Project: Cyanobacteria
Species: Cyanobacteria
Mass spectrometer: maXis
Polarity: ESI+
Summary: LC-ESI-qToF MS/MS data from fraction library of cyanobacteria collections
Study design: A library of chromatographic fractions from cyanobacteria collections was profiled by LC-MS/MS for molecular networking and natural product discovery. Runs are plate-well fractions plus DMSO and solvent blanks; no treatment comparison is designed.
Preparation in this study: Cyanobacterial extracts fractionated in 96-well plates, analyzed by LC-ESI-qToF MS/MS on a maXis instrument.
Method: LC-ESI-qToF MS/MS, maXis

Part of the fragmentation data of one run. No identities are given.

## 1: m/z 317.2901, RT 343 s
99.984 13
107.083 15
111.037 12
142.076 13
151.160 13
162.037 19
163.973 12
170.888 15
171.078 13
176.177 13
180.982 13
185.940 15
193.800 15
197.161 12
199.132 13
201.820 14
239.004 12
244.140 12
245.794 12
257.120 14
258.280 16
264.190 16
269.083 14
272.962 12
274.192 12
279.187 13
280.995 13
288.097 14
295.191 15
301.213 34
302.220 27
315.104 15
315.194 100
315.223 53

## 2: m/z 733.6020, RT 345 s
156.135 23
165.094 20
165.133 18
187.148 20
190.092 20
226.954 26
241.029 18
268.920 17
289.175 68
290.900 21
307.191 29
309.139 18
317.210 58
341.187 21
343.227 18
350.206 18
361.232 100
362.245 26
375.224 20
389.141 17
392.926 18
403.168 23
405.218 33
411.165 22
441.237 18
471.769 19
485.309 18
573.140 22
584.942 22
639.718 18
659.250 18
694.232 19
715.407 21
722.851 20
731.070 19
731.387 31

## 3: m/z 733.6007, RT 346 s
163.075 31
163.113 30
181.132 28
200.950 32
260.128 32
265.976 32
288.168 26
289.178 100
290.178 43
305.133 29
307.186 93
315.158 28
317.207 50
351.183 52
361.237 78
378.128 38
395.209 30
405.222 64
406.223 29
407.257 30
434.803 26
440.230 28
441.300 30
453.254 28
461.242 29
463.011 26
500.309 29
526.911 32
585.576 37
609.211 27
641.380 28
646.565 34
653.185 26
663.379 26
702.102 28
730.432 33

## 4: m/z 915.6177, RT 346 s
196.090 45
301.222 56
322.208 51
326.890 48
329.153 62
337.106 46
357.170 73
361.943 52
381.146 73
385.144 67
386.176 52
395.312 55
427.186 48
463.182 54
471.176 46
481.897 59
501.217 45
539.229 56
546.924 49
576.121 68
604.305 49
629.208 46
639.265 100
639.985 56
670.249 56
674.438 67
726.816 46
741.398 47
808.005 52
815.318 46
816.342 47
833.347 51
834.536 59
837.919 55
838.737 58
853.839 49

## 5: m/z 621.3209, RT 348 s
131.087 54
137.100 40
149.022 96
153.082 36
168.114 44
193.051 100
206.059 38
207.112 40
220.937 39
229.101 60
251.167 44
255.095 35
279.170 38
306.166 40
306.901 40
320.249 35
362.935 40
376.227 36
380.896 47
385.089 70
387.101 48
391.248 35
414.205 57
423.034 38
432.102 40
440.080 39
472.261 39
492.228 41
492.493 41
499.535 35
501.779 44
529.261 38
551.293 43
559.141 35
577.134 43
584.244 45

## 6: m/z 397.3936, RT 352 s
141.054 11
147.117 12
189.123 11
192.147 12
199.071 13
215.961 14
229.844 14
233.114 14
235.125 11
249.055 14
255.181 11
256.170 12
273.093 12
284.186 11
297.205 12
299.225 14
308.181 11
309.162 15
317.209 100
318.163 14
318.214 28
318.660 12
319.182 16
319.220 23
323.223 15
331.175 12
332.083 13
333.166 16
337.153 11
343.215 11
351.182 15
362.234 14
379.277 16
380.281 13
395.149 14
395.273 11

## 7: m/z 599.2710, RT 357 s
117.048 95
134.983 92
135.086 89
166.998 73
193.050 58
194.047 67
217.079 71
249.118 62
261.172 58
280.062 77
291.156 65
305.167 67
310.172 68
314.211 58
319.190 79
332.097 59
335.157 71
342.029 100
367.280 71
369.182 62
370.341 86
383.256 62
397.130 67
400.149 65
440.255 62
455.659 79
476.677 68
482.097 71
532.075 62
552.414 65
577.149 67
579.141 79
582.231 64
597.107 79
597.141 64
597.296 100

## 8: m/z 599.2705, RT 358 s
129.087 17
149.022 77
149.062 21
150.024 26
158.962 15
175.077 22
179.099 17
191.103 15
193.049 28
201.038 16
226.955 17
229.141 15
243.171 17
267.083 16
283.083 18
297.075 21
319.002 15
327.166 19
357.220 29
379.018 18
438.141 19
438.178 17
537.242 16
537.288 29
540.998 16
571.769 17
577.134 16
578.134 100
579.140 48
591.408 22
596.103 26
596.595 27
596.628 22
597.118 30
597.246 21
597.343 37

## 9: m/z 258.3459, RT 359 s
59.995 83
93.946 45
105.069 54
118.075 46
121.095 47
123.115 46
144.090 59
149.906 65
161.008 45
161.132 46
189.164 100
190.167 43
199.076 60
201.041 42
205.072 64
207.172 48
207.192 63
214.982 48
215.108 59
218.933 42
237.116 88
240.270 73
241.146 65
256.262 33
256.300 98

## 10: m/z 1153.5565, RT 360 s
149.022 4
577.135 100
578.138 42
579.136 13

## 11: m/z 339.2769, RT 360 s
64.093 67
143.079 80
147.113 66
159.015 92
167.994 73
168.948 97
176.001 100
177.002 89
179.129 64
180.057 91
190.013 73
199.116 77
206.995 73
225.144 70
227.143 75
228.137 77
251.157 100
254.965 69
263.173 84
273.005 83
277.214 67
278.048 66
286.030 70
295.033 81
299.739 67
301.215 66
302.225 64
308.053 84
313.049 64
317.051 75
319.224 67
325.043 72
327.048 80
328.049 86
335.070 77
337.339 80

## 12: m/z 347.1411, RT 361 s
155.006 8
158.010 8
169.015 7
176.968 8
177.005 9
190.009 48
199.016 58
208.018 8
212.019 7
220.012 7
221.028 21
228.008 8
230.033 13
239.033 13
242.006 7
251.012 12
264.291 8
273.022 16
286.026 8
295.035 18
296.033 8
304.039 17
305.130 8
308.044 22
309.049 8
310.050 8
317.049 75
318.048 21
326.054 100
327.058 13
330.779 9
335.057 70
335.129 8
335.172 7
345.204 16
345.238 11

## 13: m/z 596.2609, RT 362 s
149.021 11
193.050 7
577.133 100
578.139 31
579.140 7

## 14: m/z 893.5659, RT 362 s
131.080 5
154.081 4
193.059 5
265.061 4
280.064 6
282.973 4
294.017 4
308.049 4
315.151 4
317.043 4
317.208 100
318.211 27
319.213 8
320.257 18
321.239 16
323.220 6
337.128 6
339.206 5
343.219 6
351.183 4
380.123 4
397.142 4
423.010 4
492.309 4
507.357 5
577.172 4
578.138 4
578.215 4
599.117 17
600.114 8
600.184 6
604.579 4
611.217 4
613.597 8
637.099 4
641.037 4

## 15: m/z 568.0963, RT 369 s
107.046 10
131.984 10
135.080 31
155.031 9
161.094 9
165.091 10
215.020 12
226.952 8
286.027 10
286.148 18
288.924 10
296.074 9
325.179 9
327.202 10
337.222 9
372.255 9
397.150 9
401.304 9
413.306 9
415.031 11
430.929 9
448.181 9
470.801 10
494.002 28
496.006 21
496.108 9
498.122 9
520.191 9
528.465 10
529.983 13
530.977 15
531.972 41
532.971 11
533.972 11
535.964 12
565.950 100

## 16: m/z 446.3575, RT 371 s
163.065 58
201.128 73
211.062 49
214.918 65
234.193 53
257.076 50
267.038 73
267.142 69
313.088 55
331.186 100
341.041 50
343.193 55
345.246 55
347.108 47
347.164 69
368.162 49
380.224 50
380.674 69
381.125 68
383.147 53
403.092 50
407.225 65
431.259 66
437.176 62
443.271 76
444.306 49

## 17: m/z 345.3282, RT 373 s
91.080 23
118.069 24
127.101 24
128.952 21
152.994 28
179.105 23
203.140 27
209.104 29
228.934 21
233.047 22
235.129 22
249.181 24
253.082 30
256.171 23
274.084 23
285.143 33
286.031 30
296.020 27
304.122 28
307.142 26
308.140 21
313.123 48
317.054 22
319.155 28
322.137 41
325.208 23
327.228 100
328.150 28
328.238 29
329.214 22
329.940 36
331.098 26
334.055 21
343.143 21
343.224 55

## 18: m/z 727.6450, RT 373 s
214.123 65
226.960 81
245.121 82
246.100 63
249.103 67
259.138 95
262.141 68
267.197 75
275.073 79
278.928 82
379.236 82
385.863 67
388.102 74
389.200 68
413.210 72
428.837 77
474.812 61
480.666 82
488.880 63
510.081 75
517.219 68
523.292 77
531.117 77
567.965 65
579.058 61
591.261 61
637.818 70
640.806 61
667.249 75
686.954 100
691.347 65
694.495 61
724.529 91
725.101 75
725.383 51

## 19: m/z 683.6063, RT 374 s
148.007 39
211.152 44
228.152 41
235.101 39
242.022 34
282.161 34
318.164 37
318.992 34
323.152 37
361.208 43
361.236 100
361.273 34
363.224 39
364.849 34
373.231 45
386.868 37
404.980 38
414.853 36
424.924 49
486.182 41
491.303 38
506.286 34
519.240 35
537.238 34
547.307 34
548.848 35
581.377 44
598.830 43
604.281 37
621.249 43
632.447 43
638.225 36
639.356 36
664.118 35
667.028 35
681.461 38

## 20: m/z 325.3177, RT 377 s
134.044 22
141.068 16
163.108 17
165.091 16
178.060 19
199.018 16
203.043 20
215.184 16
233.050 17
237.174 17
245.093 18
256.062 17
263.221 18
267.161 15
267.269 16
273.015 18
273.181 31
275.080 17
276.127 15
279.227 17
279.842 18
283.137 16
284.146 16
285.283 17
286.330 17
288.915 17
291.196 100
292.196 33
293.212 16
295.033 16
303.731 17
304.046 16
305.171 16
323.148 17
323.222 39
323.312 16

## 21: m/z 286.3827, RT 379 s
92.053 61
107.933 66
137.095 54
140.141 51
151.077 66
166.939 73
169.121 64
197.978 66
199.942 66
203.060 71
215.140 63
216.224 84
220.929 64
220.976 63
221.111 91
225.103 63
235.220 57
256.091 70
259.131 77
261.044 50
265.146 81
266.151 76
267.266 59
268.294 51
284.220 60
284.296 64
284.332 100

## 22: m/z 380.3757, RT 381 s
105.069 11
149.020 10
153.058 7
158.965 7
165.055 7
167.055 8
175.985 7
179.073 6
181.116 10
187.068 7
193.048 6
197.866 6
205.965 6
214.175 13
217.056 6
235.059 7
261.214 6
268.119 9
301.140 100
301.180 9
302.144 7
303.147 13
304.151 7
305.213 6
305.940 7
315.190 6
319.228 7
320.272 7
321.245 8
322.230 6
324.033 8
327.268 6
353.121 6
363.220 8
378.231 13
378.291 6

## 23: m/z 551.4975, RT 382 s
127.039 51
141.066 33
155.068 44
159.073 37
162.940 33
177.089 34
183.116 54
191.978 38
199.091 39
236.115 35
274.104 56
277.179 42
285.146 39
287.149 36
301.139 100
302.975 38
311.088 35
312.845 37
360.034 33
377.050 34
378.926 36
408.712 36
421.882 50
435.086 49
447.066 43
471.186 37
486.116 44
493.072 36
520.641 49
532.563 45
547.944 34
547.986 49
549.234 41
549.827 46
551.499 38

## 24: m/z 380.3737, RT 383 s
92.024 4
172.032 7
175.033 5
188.948 4
194.133 5
210.118 5
214.185 7
215.181 6
223.740 5
236.072 5
250.055 4
253.202 6
264.770 5
266.937 4
267.087 4
280.965 4
291.019 4
292.181 4
299.088 5
300.056 5
301.141 100
301.183 5
302.005 5
302.145 20
303.150 4
305.241 4
312.177 6
319.148 4
319.219 4
321.049 5
324.104 4
337.084 5
343.219 4
364.111 3
378.237 4

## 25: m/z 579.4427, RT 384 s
135.122 3
148.969 3
149.026 11
171.013 4
212.206 3
258.008 4
273.110 4
301.141 100
302.144 27
303.152 5
325.108 3
336.259 4
339.056 3
385.080 6
429.113 4
443.195 3
472.833 4
516.093 3
534.313 4
577.133 21
577.868 5

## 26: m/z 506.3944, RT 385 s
107.085 24
136.114 26
142.069 23
164.107 28
184.108 25
188.069 27
192.101 100
193.102 41
200.102 28
232.088 24
243.131 26
268.053 26
318.742 28
327.185 28
361.122 23
365.202 25
365.282 27
367.128 34
371.303 24
372.251 24
375.120 23
375.211 23
382.194 23
397.150 26
397.205 24
398.269 40
400.285 40
401.252 24
436.245 63
463.409 30
477.021 26
487.218 24
487.679 25
496.946 24
502.657 27
503.360 28

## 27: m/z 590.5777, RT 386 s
97.999 56
133.085 67
147.081 53
149.028 82
151.073 67
171.062 55
187.106 49
191.068 53
193.052 81
243.116 64
247.212 48
251.066 66
275.198 49
278.131 56
287.128 51
306.184 66
309.192 52
317.199 58
319.123 64
323.170 59
414.213 75
416.878 84
455.162 53
461.321 48
484.262 58
501.756 60
509.137 48
518.786 49
522.213 60
522.850 53
538.405 55
540.984 56
573.395 84
574.393 45
577.128 100
587.235 48

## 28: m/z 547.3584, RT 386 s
143.060 63
151.927 63
153.006 59
160.088 47
166.999 56
170.093 47
171.062 90
180.963 44
188.065 59
205.122 100
261.018 51
265.084 51
267.093 46
272.180 44
275.175 60
291.243 46
323.954 52
327.109 53
331.170 54
335.187 54
342.100 51
393.254 46
398.960 59
422.168 54
425.213 56
432.148 48
439.329 47
452.678 54
464.712 51
469.145 48
486.687 59
491.801 59
495.364 52
510.359 57
512.235 59
529.381 49

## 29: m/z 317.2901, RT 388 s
109.102 38
156.152 33
173.022 31
183.119 50
204.159 31
215.032 32
225.064 31
233.962 34
241.162 41
253.183 47
296.989 32
298.105 42
315.222 100

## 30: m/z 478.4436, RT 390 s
128.959 70
166.089 64
188.052 61
223.065 66
241.128 60
258.123 57
267.125 61
279.885 57
307.211 57
320.151 64
329.198 85
341.143 88
357.998 60
361.894 58
387.040 60
397.169 58
401.671 63
409.142 64
413.140 57
434.258 100
446.204 60
447.064 96
449.282 64
455.765 58
475.311 49

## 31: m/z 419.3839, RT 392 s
118.996 45
130.075 47
137.067 46
147.014 51
155.065 44
201.131 48
204.069 52
215.067 46
226.954 50
227.155 45
240.119 51
252.088 58
261.159 48
297.277 50
319.162 78
319.226 44
320.165 60
325.050 46
328.247 68
350.899 73
355.206 46
366.679 50
367.246 46
371.016 50
379.181 45
381.133 46
381.195 51
382.225 52
385.253 46
388.470 44
390.206 47
392.244 46
396.741 47
411.218 55
417.213 44
417.252 100

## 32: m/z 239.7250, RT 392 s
104.906 45
106.065 37
111.120 32
135.057 53
143.069 35
150.052 36
151.148 38
154.108 51
160.078 46
162.972 25
165.104 32
166.105 50
167.040 43
170.018 39
196.112 55
197.024 37
197.105 47
203.110 87
204.116 100
205.118 48
215.035 34
218.139 63
225.147 55
236.137 40
237.150 35

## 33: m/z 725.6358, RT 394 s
151.109 9
179.070 8
180.123 7
198.123 12
203.043 8
220.018 8
255.105 9
328.222 7
331.222 8
375.197 8
375.249 100
376.252 16
377.250 9
387.263 7
388.200 7
390.174 7
409.183 9
414.140 7
419.182 9
420.188 5
426.356 8
438.237 8
482.578 8
511.875 11
524.835 7
526.715 7
537.256 9
565.331 9
583.307 7
609.128 11
613.366 5
661.111 7
671.099 8
697.376 8
699.816 12
723.279 7

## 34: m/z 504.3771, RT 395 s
58.004 73
105.032 69
147.050 73
171.797 50
193.092 55
233.101 72
239.109 51
243.119 49
243.144 62
258.120 50
288.923 65
299.119 51
305.161 51
322.162 58
331.934 62
339.118 100
350.892 59
367.159 80
371.150 49
373.276 49
375.251 47
395.083 62
397.189 69
415.125 54
419.168 59
421.207 61
448.295 51
449.775 69
460.125 47
460.279 69
469.235 64
485.121 53
494.045 57
501.351 50
502.325 37

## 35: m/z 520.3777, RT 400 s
64.049 55
115.059 64
133.104 62
157.088 50
163.108 58
174.031 49
175.075 59
196.047 57
243.892 59
248.923 87
267.024 60
351.179 55
364.240 63
386.187 53
408.052 58
415.148 55
424.255 49
434.221 55
446.211 88
455.247 50
455.553 74
460.236 53
468.223 46
470.313 72
480.992 46
506.420 47
517.368 37
518.044 42
518.371 100

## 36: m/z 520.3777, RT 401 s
164.065 71
205.158 87
243.137 79
250.092 75
270.927 93
275.198 73
277.858 86
281.045 87
286.316 100
327.210 66
330.851 70
332.228 70
360.891 64
361.882 89
365.194 71
369.813 77
371.176 71
385.175 71
387.737 70
403.327 64
418.227 70
434.226 66
445.069 70
454.174 73
456.177 71
456.505 77
468.244 87
479.183 68
481.023 73
487.292 66
499.214 71
510.040 68
515.821 73
516.395 77
518.233 73
518.373 91

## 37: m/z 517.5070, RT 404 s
50.053 64
141.013 66
160.048 72
180.094 100
194.005 66
207.083 64
207.113 76
215.092 91
245.077 67
263.208 62
278.061 67
288.168 60
319.222 79
336.156 79
336.737 64
361.859 81
406.984 93
410.226 67
413.654 79
415.145 69
432.226 78
436.240 69
438.512 62
444.201 67
446.809 64
467.289 81
477.330 74
480.233 71
485.289 93
486.322 79
489.244 88
498.486 71
515.225 67

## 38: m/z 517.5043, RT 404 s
132.998 98
208.141 89
277.182 81
279.167 80
286.990 67
292.160 80
294.174 68
302.141 68
305.668 94
316.176 81
323.266 65
324.817 100
325.208 74
337.807 72
377.177 80
380.135 76
404.855 76
414.808 80
417.227 81
420.346 68
444.226 68
451.139 74
473.880 70
474.855 67
475.241 65
494.779 91
498.490 76
504.510 94
514.286 81

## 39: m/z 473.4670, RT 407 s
109.098 66
161.099 77
216.075 50
220.089 61
251.094 67
282.097 73
291.236 54
304.942 70
315.228 54
321.223 54
340.915 73
350.884 67
365.696 100
370.184 80
379.173 60
385.773 74
397.320 64
399.210 60
428.157 54
434.197 56
456.309 51
463.250 50
471.159 60
471.267 61

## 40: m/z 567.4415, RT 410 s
122.058 33
140.957 26
190.169 28
221.073 26
256.119 30
269.109 33
295.157 22
302.151 28
305.119 29
316.186 24
323.101 32
354.082 29
380.305 35
393.199 23
401.132 28
421.234 100
422.245 34
423.251 25
425.202 28
428.178 34
435.240 24
448.240 25
459.242 30
465.227 27
479.242 48
486.796 29
494.263 66
495.271 26
509.290 28
521.004 24
528.474 22
535.275 28
538.268 46
565.367 35
565.449 25
567.433 25
